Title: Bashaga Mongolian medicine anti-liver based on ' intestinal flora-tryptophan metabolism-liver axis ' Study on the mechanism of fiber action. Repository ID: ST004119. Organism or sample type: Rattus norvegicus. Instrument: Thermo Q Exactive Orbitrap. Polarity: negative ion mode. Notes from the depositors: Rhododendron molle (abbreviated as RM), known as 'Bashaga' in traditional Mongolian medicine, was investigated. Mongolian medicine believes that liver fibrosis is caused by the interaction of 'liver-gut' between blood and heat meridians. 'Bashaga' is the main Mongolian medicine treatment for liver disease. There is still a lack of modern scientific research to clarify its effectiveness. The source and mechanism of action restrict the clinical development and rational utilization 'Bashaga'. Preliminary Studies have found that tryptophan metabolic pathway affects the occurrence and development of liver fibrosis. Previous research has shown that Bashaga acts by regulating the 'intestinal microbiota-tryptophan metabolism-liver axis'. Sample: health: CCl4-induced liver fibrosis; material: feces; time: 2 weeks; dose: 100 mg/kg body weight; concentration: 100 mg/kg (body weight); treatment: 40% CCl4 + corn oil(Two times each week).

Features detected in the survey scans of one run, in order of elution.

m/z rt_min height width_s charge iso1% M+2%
161.913 7.12 4.7e4 15 - - -
588.330 7.15 3.7e5 9 - - -
501.285 7.15 2.0e5 30 - - -
499.309 7.15 1.4e5 30 1 28 -
498.297 7.15 8.3e4 24 - - -
451.306 7.15 7.6e4 11 - - -
153.867 7.15 5.2e4 24 - - -
521.291 7.15 4.0e4 11 - - -
182.918 7.15 3.7e4 17 - - -
309.207 7.19 3.5e5 9 - - -
525.320 7.19 2.4e5 11 - - -
347.222 7.19 2.2e5 9 - - -
503.338 7.23 2.9e5 13 - - -
883.501 7.26 5.3e5 8 - - -
539.215 7.26 2.6e5 19 - - -
525.288 7.26 2.4e5 13 - - -
325.184 7.26 2.1e5 15 - - -
453.322 7.26 1.9e5 17 - - -
521.242 7.26 1.8e5 15 - - -
478.362 7.26 1.5e5 19 - - -
535.273 7.29 5.2e5 8 - - -
160.024 7.29 5.1e5 10 - - -
735.445 7.29 4.4e5 8 - - -
557.314 7.29 4.0e5 10 - - -
460.082 7.29 2.6e5 8 - - -
511.273 7.29 2.4e5 12 - - -
126.904 7.29 2.4e5 21 - - -
313.238 7.29 2.4e5 23 - - -
449.291 7.29 1.8e5 15 - - -
425.291 7.29 1.8e5 41 - - -
900.493 7.33 5.3e5 10 - - -
495.309 7.33 3.9e5 10 - - -
517.156 7.33 3.9e5 12 - - -
134.864 7.33 3.7e5 58 - - -
873.545 7.33 3.6e5 10 - - -
890.537 7.33 3.2e5 10 - - -
544.250 7.33 3.0e5 12 - - -
397.343 7.33 1.8e5 6 - - -
483.178 7.33 1.7e5 12 - - -
387.221 7.33 1.6e5 17 - - -
136.862 7.33 1.4e5 32 - - -
311.168 7.33 9.8e4 25 - - -
544.177 7.36 5.2e5 12 - - -
435.275 7.36 4.8e5 6 - - -
554.123 7.36 4.4e5 17 1 17 -
552.127 7.36 3.7e5 19 - - -
392.169 7.36 2.6e5 12 - - -
432.056 7.36 2.5e5 10 - - -
475.247 7.36 2.1e5 17 - - -
427.244 7.36 1.9e5 6 - - -
277.181 7.36 1.7e5 8 - - -
511.308 7.36 1.6e5 8 - - -
495.278 7.36 1.6e5 19 - - -
457.257 7.40 4.9e5 8 - - -
518.146 7.40 3.1e5 15 - - -
191.854 7.40 2.5e5 13 - - -
164.835 7.40 2.2e5 9 - - -
527.260 7.40 2.1e5 19 1 38 -
145.861 7.40 1.6e5 15 - - -
542.369 7.40 1.5e5 19 - - -
514.134 7.40 1.3e5 6 - - -
139.871 7.40 1.3e5 15 - - -
309.171 7.40 1.2e5 65 - - -
513.288 7.40 1.1e5 6 - - -
171.019 7.40 1.1e5 120 - - -
363.254 7.40 1.0e5 11 - - -
537.215 7.40 9.8e4 9 - - -
229.180 7.40 9.7e4 13 - - -
573.196 7.40 8.7e4 6 - - -
560.200 7.40 8.0e4 11 - - -
622.191 7.40 7.5e4 9 - - -
479.374 7.43 2.1e5 30 1 31 -
153.899 7.43 1.9e5 72 - - -
635.321 7.43 1.3e5 6 - - -
522.297 7.43 1.2e5 9 - - -
637.139 7.43 1.1e5 11 - - -
450.262 7.43 1.0e5 9 - - -
423.275 7.43 9.8e4 17 - - -
209.045 7.43 9.7e4 100 - - -
265.217 7.43 8.9e4 9 - - -
161.875 7.43 7.6e4 9 - - -
179.841 7.43 5.6e4 9 - - -
478.325 7.43 5.4e4 9 - - -
111.019 7.43 4.7e4 11 - - -
180.918 7.47 3.1e5 52 - - -
174.955 7.47 2.3e5 46 - - -
197.889 7.47 2.1e5 156 - - -
509.295 7.47 1.9e5 11 - - -
188.894 7.47 1.8e5 39 - - -
393.266 7.47 1.3e5 11 - - -
178.915 7.47 1.0e5 20 - - -
159.878 7.47 9.7e4 15 - - -
225.926 7.47 7.9e4 52 - - -
491.301 7.47 5.7e4 17 - - -
239.128 7.47 5.7e4 39 - - -
142.867 7.47 3.8e4 11 - - -
644.408 7.47 3.4e4 17 - - -
239.903 7.51 2.9e5 39 - - -
163.928 7.51 1.9e5 89 - - -
193.910 7.51 1.6e5 48 - - -
